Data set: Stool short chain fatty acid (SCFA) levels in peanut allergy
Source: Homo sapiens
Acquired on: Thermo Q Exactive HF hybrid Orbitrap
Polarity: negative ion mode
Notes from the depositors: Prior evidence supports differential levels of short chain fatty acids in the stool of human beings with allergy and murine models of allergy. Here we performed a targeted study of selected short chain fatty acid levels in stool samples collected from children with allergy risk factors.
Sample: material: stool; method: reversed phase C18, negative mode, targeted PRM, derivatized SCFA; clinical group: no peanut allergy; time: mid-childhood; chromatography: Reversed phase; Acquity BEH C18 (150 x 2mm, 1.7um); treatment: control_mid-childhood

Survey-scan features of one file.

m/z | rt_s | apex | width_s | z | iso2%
353.1786 | 641 | 9.5e3 | 5 | - | -
243.1231 | 641 | 9.4e3 | 81 | - | -
286.9077 | 641 | 6.9e3 | 18 | - | -
488.1165 | 641 | 6.6e3 | 3 | - | -
369.9050 | 641 | 6.4e3 | 2 | - | -
239.1281 | 641 | 8.2e3 | 11 | - | -
343.1851 | 642 | 9.8e3 | 12 | - | -
279.1055 | 642 | 7.5e3 | 8 | - | -
180.8985 | 642 | 6.3e3 | 7 | - | -
410.1694 | 642 | 1.3e4 | 15 | - | -
223.9012 | 642 | 1.0e4 | 7 | - | -
366.8741 | 642 | 8.8e3 | 63 | - | -
285.2066 | 642 | 8.3e3 | 9 | - | -
185.0808 | 642 | 7.2e3 | 13 | - | -
485.0689 | 642 | 6.4e3 | 3 | - | -
159.9806 | 642 | 6.7e3 | 10 | - | -
259.8156 | 642 | 6.1e3 | 3 | - | -
357.1548 | 642 | 1.9e4 | 4 | - | -
477.1532 | 643 | 1.5e4 | 7 | - | -
255.1505 | 643 | 9.4e3 | 3 | - | -
169.0494 | 643 | 6.6e3 | 3 | - | -
197.9221 | 643 | 6.4e3 | 1 | - | -
219.8446 | 643 | 7.5e3 | 15 | - | -
325.2869 | 643 | 1.6e4 | 5 | - | -
218.9335 | 643 | 8.0e3 | 5 | - | -
381.1344 | 644 | 1.4e4 | 3 | - | -
335.1469 | 644 | 1.2e4 | 3 | - | -
235.9898 | 644 | 7.5e3 | 21 | - | -
398.8858 | 644 | 7.1e3 | 8 | - | -
324.1715 | 644 | 6.8e3 | 7 | - | -
459.8835 | 644 | 6.7e3 | 2 | - | -
370.1404 | 644 | 6.4e3 | 6 | - | -
155.8729 | 644 | 6.2e3 | 2 | - | -
228.9934 | 644 | 5.8e3 | 4 | - | -
411.1327 | 644 | 1.1e4 | 4 | - | -
185.1172 | 644 | 8.4e3 | 8 | - | -
399.1371 | 644 | 8.3e3 | 9 | - | -
247.8895 | 644 | 7.2e3 | 5 | - | -
325.0826 | 644 | 6.6e3 | 2 | - | -
339.1264 | 644 | 6.3e3 | 6 | - | -
435.1230 | 644 | 8.9e3 | 16 | - | -
338.1968 | 644 | 8.8e3 | 3 | - | -
187.9407 | 644 | 6.4e3 | 10 | - | -
367.1458 | 644 | 1.0e4 | 18 | - | -
417.0816 | 644 | 1.0e4 | 13 | - | -
174.0009 | 644 | 8.0e3 | 4 | - | -
297.0641 | 645 | 1.8e4 | 2 | - | -
345.2064 | 645 | 1.2e4 | 3 | - | -
288.0930 | 645 | 1.2e4 | 3 | - | -
215.1644 | 645 | 1.0e4 | 4 | - | -
381.1139 | 645 | 9.1e3 | 16 | - | -
253.9545 | 645 | 7.3e3 | 16 | - | -
168.9190 | 645 | 6.6e3 | 2 | - | -
215.0090 | 645 | 1.8e4 | 3 | - | -
315.1804 | 645 | 1.3e4 | 3 | - | -
336.8553 | 645 | 7.4e3 | 6 | - | -
203.0554 | 645 | 7.1e3 | 3 | - | -
360.8573 | 645 | 7.1e3 | 12 | - | -
296.1246 | 645 | 6.7e3 | 2 | - | -
325.0783 | 646 | 1.5e4 | 11 | - | -
436.1004 | 646 | 8.0e3 | 3 | - | -
199.0966 | 646 | 6.0e3 | 6 | - | -
367.9058 | 646 | 5.7e3 | 5 | - | -
280.9375 | 646 | 5.8e3 | 2 | - | -
179.9016 | 646 | 6.2e3 | 2 | - | -
162.0184 | 646 | 5.8e3 | 3 | - | -
325.2876 | 646 | 1.7e4 | 3 | - | -
425.1612 | 646 | 1.2e4 | 7 | - | -
329.2327 | 646 | 8.1e3 | 5 | - | -
425.1248 | 646 | 7.7e3 | 6 | - | -
316.8906 | 647 | 8.7e3 | 2 | - | -
356.9235 | 647 | 6.8e3 | 7 | - | -
300.1594 | 647 | 6.4e3 | 2 | - | -
277.9057 | 647 | 5.9e3 | 2 | - | -
377.1398 | 647 | 5.9e3 | 4 | - | -
466.1472 | 647 | 1.2e4 | 2 | - | -
325.1110 | 647 | 7.3e3 | 8 | - | -
488.1166 | 647 | 6.4e3 | 3 | - | -
342.8722 | 648 | 7.7e3 | 9 | - | -
420.9063 | 648 | 7.7e3 | 3 | - | -
424.9109 | 648 | 6.7e3 | 3 | - | -
450.1174 | 648 | 9.6e3 | 18 | - | -
294.8849 | 648 | 9.3e3 | 11 | - | -
342.1455 | 648 | 8.2e3 | 1 | - | -
399.1372 | 648 | 7.9e3 | 5 | - | -
395.1770 | 648 | 6.6e3 | 5 | - | -
311.2658 | 648 | 6.0e3 | 9 | - | -
327.1439 | 648 | 1.8e4 | 4 | - | -
430.8599 | 648 | 8.2e3 | 14 | - | -
439.1401 | 648 | 7.7e3 | 22 | - | -
180.8986 | 648 | 6.8e3 | 3 | - | -
320.8703 | 649 | 6.6e3 | 9 | - | -
425.0956 | 649 | 1.1e4 | 16 | - | -
374.2079 | 649 | 8.5e3 | 2 | - | -
185.0808 | 649 | 7.0e3 | 8 | - | -
387.1808 | 649 | 6.6e3 | 2 | - | -
385.9381 | 649 | 6.5e3 | 2 | - | -
485.0689 | 649 | 6.3e3 | 6 | - | -
433.1862 | 649 | 5.8e3 | 2 | - | -
193.9312 | 649 | 5.8e3 | 6 | - | -
